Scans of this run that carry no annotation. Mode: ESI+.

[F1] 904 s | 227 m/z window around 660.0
55.055 33
57.070 34
59.061 9
67.054 24
69.070 26
71.086 26
79.059 14
81.077 33
83.093 31
85.108 12
89.066 31
91.060 19
93.074 22
95.090 33
97.105 9
100.116 100
105.071 17
107.087 17
109.101 18
111.044 12
119.086 14
121.065 12
121.101 11
128.071 13
131.086 9
133.086 19
133.101 9
135.117 8
177.113 12
182.154 48
209.165 20
210.149 33
549.489 58
550.492 23
573.402 9
634.454 11

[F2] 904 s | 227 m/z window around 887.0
71.086 47
79.059 35
81.078 80
83.057 24
83.093 42
85.108 29
87.050 42
89.066 100
91.060 65
93.074 57
95.054 21
95.090 92
97.068 24
97.105 30
105.071 45
107.087 55
109.102 63
117.070 30
119.086 46
121.065 34
121.102 46
123.081 21
123.117 29
125.097 25
131.086 34
133.101 37
135.081 30
135.117 36
145.102 32
147.081 24
147.117 27
159.117 23
184.074 36
810.560 50
811.565 23
854.587 35

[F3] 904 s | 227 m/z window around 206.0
51.023 8
53.039 12
55.055 35
57.070 13
59.049 8
65.039 17
67.054 18
69.070 16
77.041 7
78.999 18
79.059 20
81.077 19
83.093 18
91.060 31
93.074 11
95.054 21
95.090 20
97.105 7
98.988 15
100.116 100
105.046 7
105.071 12
107.050 18
107.087 8
109.101 12
115.054 13
119.086 7
121.101 8
123.117 7
128.062 8
135.117 7
149.024 13
149.060 7
165.070 10
181.086 8
189.070 7

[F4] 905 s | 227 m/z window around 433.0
55.055 100
57.070 27
67.054 35
69.070 24
71.086 18
73.047 39
79.059 33
81.077 43
83.093 31
89.066 19
91.060 50
91.063 29
93.074 24
95.054 18
95.090 37
98.988 24
100.116 53
105.071 30
107.087 17
109.101 18
115.054 18
117.070 12
119.086 18
128.062 13
129.070 11
131.086 10
133.086 20
133.101 10
141.070 12
165.070 10
165.091 11
182.154 11
210.149 15
285.010 18
315.180 10
355.070 19

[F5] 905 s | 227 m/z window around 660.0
55.055 37
57.070 36
59.061 9
67.054 26
69.070 25
71.086 27
79.059 16
81.077 36
83.093 31
85.108 11
89.066 25
91.060 20
93.074 23
95.090 34
97.105 8
100.116 100
105.071 14
107.087 16
109.101 16
111.044 13
119.086 12
121.065 12
121.101 12
128.071 12
131.086 8
133.086 15
133.101 8
135.117 8
139.087 8
145.101 8
177.112 10
182.154 48
209.165 19
210.149 29
549.488 42
550.492 16

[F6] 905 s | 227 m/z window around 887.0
71.086 44
79.059 36
81.078 83
83.057 25
83.093 42
85.108 27
87.050 42
89.066 87
91.060 69
93.074 58
95.054 27
95.090 100
97.068 26
97.105 37
105.071 48
107.087 57
109.102 68
117.070 33
119.086 50
121.065 32
121.102 52
123.081 25
123.117 34
125.097 27
129.070 23
131.086 36
133.101 39
135.081 30
135.117 38
143.086 24
145.102 33
147.117 28
159.117 24
184.074 42
810.560 42
854.586 27

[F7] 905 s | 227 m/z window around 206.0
51.023 7
53.039 11
55.055 34
57.070 15
59.049 8
65.039 16
67.054 19
69.070 14
77.041 8
78.999 21
79.059 21
81.077 20
83.093 18
91.060 36
93.074 10
95.054 25
95.090 17
97.105 7
98.988 15
100.116 100
101.118 7
105.046 8
105.071 14
107.050 18
107.087 10
109.101 13
115.054 14
119.086 7
121.101 8
123.117 7
128.062 10
135.117 7
149.024 14
165.070 10
178.078 7
189.070 9

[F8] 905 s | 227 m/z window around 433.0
55.055 100
57.070 30
67.054 42
69.070 27
71.086 19
73.047 30
79.059 33
81.077 45
83.093 34
89.066 16
91.060 57
91.063 20
93.074 26
95.054 18
95.090 38
98.988 26
100.116 61
105.071 34
107.087 18
109.101 23
115.054 25
117.070 13
119.086 22
121.101 13
128.062 14
129.070 12
131.086 12
133.086 16
133.101 14
141.070 16
165.070 12
182.154 13
197.060 12
210.149 14
285.010 13
355.070 16

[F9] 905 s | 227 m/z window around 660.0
55.055 33
57.070 33
59.061 8
67.054 25
69.070 25
71.086 24
79.059 14
81.077 35
83.093 30
85.108 10
89.066 24
91.060 17
93.074 20
95.090 33
97.105 10
100.116 100
105.071 15
107.087 18
109.101 17
111.044 15
119.086 14
121.065 9
121.101 13
128.071 13
131.086 9
133.086 12
133.101 9
135.117 9
145.101 8
177.112 8
182.154 49
209.165 20
210.149 31
549.488 50
550.492 20
634.453 8

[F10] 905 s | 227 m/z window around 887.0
71.086 38
79.059 39
81.078 82
83.057 26
83.093 44
87.050 35
89.066 72
91.060 65
93.074 58
95.054 26
95.090 100
97.068 28
97.105 36
105.071 48
107.087 56
109.102 69
117.070 34
119.086 49
121.065 28
121.102 52
123.081 23
123.117 31
125.097 27
129.070 22
131.086 35
133.101 40
135.081 25
135.117 36
143.086 23
145.102 33
147.081 22
147.117 28
149.133 22
159.117 26
184.074 41
810.560 32

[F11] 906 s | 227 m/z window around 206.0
51.023 8
53.039 11
55.055 35
57.070 15
59.049 7
65.039 16
67.054 19
69.070 14
77.041 9
78.999 17
79.059 20
81.077 21
83.093 17
91.060 31
93.074 10
95.054 22
95.090 17
97.105 7
98.988 15
100.116 100
105.046 7
105.071 14
107.050 16
107.087 9
109.101 11
115.054 14
119.086 7
121.101 7
128.062 9
135.117 7
144.081 8
149.024 15
149.060 7
165.070 9
181.086 7
189.070 7

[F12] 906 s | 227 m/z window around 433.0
55.055 100
57.070 30
67.054 42
69.070 27
71.086 17
73.047 23
79.059 37
81.077 47
83.093 32
89.066 16
91.060 63
91.063 13
93.074 27
95.054 20
95.090 40
98.988 25
100.116 57
105.071 36
107.087 18
109.101 19
115.054 49
117.070 12
119.086 23
121.101 11
128.062 13
129.070 12
131.086 11
133.086 13
133.101 19
141.070 28
165.070 14
182.154 12
197.060 30
210.149 16
355.070 13
367.133 26

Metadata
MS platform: Q Exactive HF-X
Preparation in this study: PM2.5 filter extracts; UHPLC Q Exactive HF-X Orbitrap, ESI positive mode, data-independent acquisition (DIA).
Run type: standard
Method: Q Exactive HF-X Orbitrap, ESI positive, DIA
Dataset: MCOH LC-Orbitrap HRMS ESI+ POC Dataset
